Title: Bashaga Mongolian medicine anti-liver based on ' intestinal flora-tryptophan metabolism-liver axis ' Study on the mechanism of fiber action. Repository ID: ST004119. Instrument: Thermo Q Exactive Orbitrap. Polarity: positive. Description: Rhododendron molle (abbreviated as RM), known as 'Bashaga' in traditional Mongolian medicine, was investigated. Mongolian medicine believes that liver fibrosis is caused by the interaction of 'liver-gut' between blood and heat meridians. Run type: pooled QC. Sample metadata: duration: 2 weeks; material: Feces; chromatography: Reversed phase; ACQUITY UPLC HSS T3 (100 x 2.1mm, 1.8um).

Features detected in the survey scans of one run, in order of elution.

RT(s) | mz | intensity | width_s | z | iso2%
328 | 443.3524 | 7.3e5 | 11 | - | -
328 | 432.3100 | 6.3e5 | 9 | - | -
328 | 328.2848 | 6.1e5 | 9 | - | -
328 | 111.9849 | 6.0e5 | 37 | - | -
328 | 435.3261 | 5.7e5 | 9 | - | -
328 | 593.3331 | 5.2e5 | 15 | - | -
328 | 186.2219 | 4.8e5 | 9 | - | -
328 | 284.6456 | 4.7e5 | 13 | - | -
328 | 445.3315 | 4.1e5 | 30 | - | -
328 | 174.9536 | 2.7e5 | 17 | - | -
328 | 395.2943 | 2.5e5 | 17 | - | -
328 | 138.0552 | 2.1e5 | 135 | - | -
328 | 114.9662 | 2.0e5 | 30 | - | -
330 | 473.3267 | 1.6e6 | 13 | 1 | -
330 | 139.0747 | 3.4e5 | 13 | - | -
333 | 470.2758 | 1.4e6 | 13 | 1 | -
333 | 457.3679 | 1.1e6 | 17 | 1 | -
333 | 167.0706 | 5.3e5 | 11 | - | -
333 | 154.0051 | 4.1e5 | 13 | - | -
333 | 464.3203 | 4.1e5 | 17 | 1 | -
333 | 316.3214 | 4.0e5 | 6 | - | -
333 | 401.3390 | 2.4e5 | 17 | - | -
333 | 411.2719 | 2.3e5 | 17 | - | -
333 | 364.2330 | 2.2e5 | 58 | - | -
333 | 201.2341 | 1.8e5 | 20 | - | -
335 | 443.2886 | 2.2e6 | 11 | 1 | -
335 | 403.2957 | 2.0e6 | 7 | 1 | -
335 | 450.4056 | 1.8e6 | 11 | 1 | -
335 | 421.3063 | 1.6e6 | 11 | 1 | -
335 | 448.3248 | 1.1e6 | 9 | 1 | -
335 | 466.3358 | 9.2e5 | 9 | 1 | -
335 | 501.3213 | 8.8e5 | 9 | - | -
335 | 475.2518 | 8.3e5 | 13 | 1 | -
335 | 277.1800 | 8.2e5 | 9 | - | -
335 | 309.2061 | 4.6e5 | 9 | - | -
335 | 262.1440 | 3.8e5 | 9 | - | -
335 | 413.2670 | 3.1e5 | 9 | - | -
335 | 258.2793 | 3.1e5 | 9 | - | -
335 | 603.3645 | 3.1e5 | 24 | - | -
335 | 483.3104 | 2.9e5 | 13 | - | -
335 | 291.1955 | 2.6e5 | 9 | - | -
335 | 276.6593 | 2.4e5 | 7 | - | -
335 | 425.2746 | 2.2e5 | 9 | - | -
335 | 349.2376 | 1.9e5 | 9 | - | -
335 | 299.2369 | 1.9e5 | 15 | - | -
335 | 423.2902 | 1.7e5 | 11 | - | -
335 | 315.2323 | 1.6e5 | 15 | - | -
335 | 442.3020 | 1.5e5 | 56 | - | -
335 | 351.2530 | 1.4e5 | 15 | - | -
337 | 351.3372 | 1.3e6 | 9 | - | -
337 | 110.5222 | 1.2e6 | 9 | - | -
337 | 256.1459 | 1.1e6 | 11 | 2 | -
337 | 107.0861 | 7.6e5 | 11 | - | -
337 | 264.1322 | 6.7e5 | 7 | - | -
337 | 132.0810 | 5.6e5 | 15 | - | -
337 | 285.6455 | 3.3e5 | 9 | - | -
337 | 159.1171 | 2.9e5 | 13 | - | -
337 | 470.2591 | 2.4e5 | 9 | - | -
337 | 246.1216 | 1.9e5 | 11 | - | -
337 | 451.3200 | 1.8e5 | 17 | - | -
337 | 429.3370 | 1.6e5 | 30 | - | -
337 | 407.2794 | 1.5e5 | 11 | - | -
339 | 399.2133 | 2.2e5 | 11 | - | -
339 | 333.2055 | 2.2e5 | 15 | - | -
339 | 313.2374 | 1.9e5 | 13 | - | -
341 | 337.2352 | 2.2e6 | 9 | - | -
341 | 284.3314 | 1.6e6 | 15 | 1 | -
341 | 337.2523 | 9.4e5 | 11 | 1 | -
341 | 156.1206 | 8.8e5 | 70 | - | -
341 | 396.3110 | 8.8e5 | 9 | - | -
341 | 415.2117 | 7.2e5 | 7 | - | -
341 | 388.3059 | 5.4e5 | 17 | - | -
341 | 316.3212 | 3.7e5 | 9 | - | -
341 | 470.3320 | 3.6e5 | 15 | - | -
341 | 172.1698 | 3.1e5 | 11 | - | -
341 | 390.2723 | 2.6e5 | 15 | - | -
341 | 437.3049 | 2.1e5 | 17 | - | -
341 | 513.3193 | 1.9e5 | 11 | - | -
341 | 486.2304 | 1.9e5 | 15 | - | -
341 | 383.3284 | 1.8e5 | 17 | - | -
341 | 104.0309 | 1.5e5 | 26 | - | -
341 | 237.1851 | 1.4e5 | 17 | - | -
341 | 333.2425 | 1.4e5 | 13 | - | -
343 | 356.2795 | 1.4e6 | 9 | - | -
343 | 572.3644 | 9.3e5 | 15 | 1 | -
343 | 582.3427 | 6.5e5 | 9 | 1 | -
343 | 369.3477 | 4.4e5 | 9 | - | -
343 | 261.2215 | 4.4e5 | 13 | - | -
343 | 332.3160 | 4.0e5 | 11 | - | -
343 | 577.3193 | 3.4e5 | 11 | - | -
343 | 240.2688 | 2.3e5 | 9 | - | -
346 | 111.0396 | 2.3e6 | 231 | - | -
346 | 110.5223 | 2.3e6 | 9 | - | -
346 | 281.2477 | 2.1e6 | 15 | 1 | -
346 | 109.0229 | 1.6e6 | 9 | - | -
346 | 339.2510 | 1.6e6 | 15 | 1 | -
346 | 382.2438 | 1.3e6 | 13 | 1 | -
346 | 141.9588 | 1.1e6 | 9 | - | -
346 | 199.9882 | 8.2e5 | 170 | - | -
346 | 199.9756 | 7.8e5 | 9 | - | -
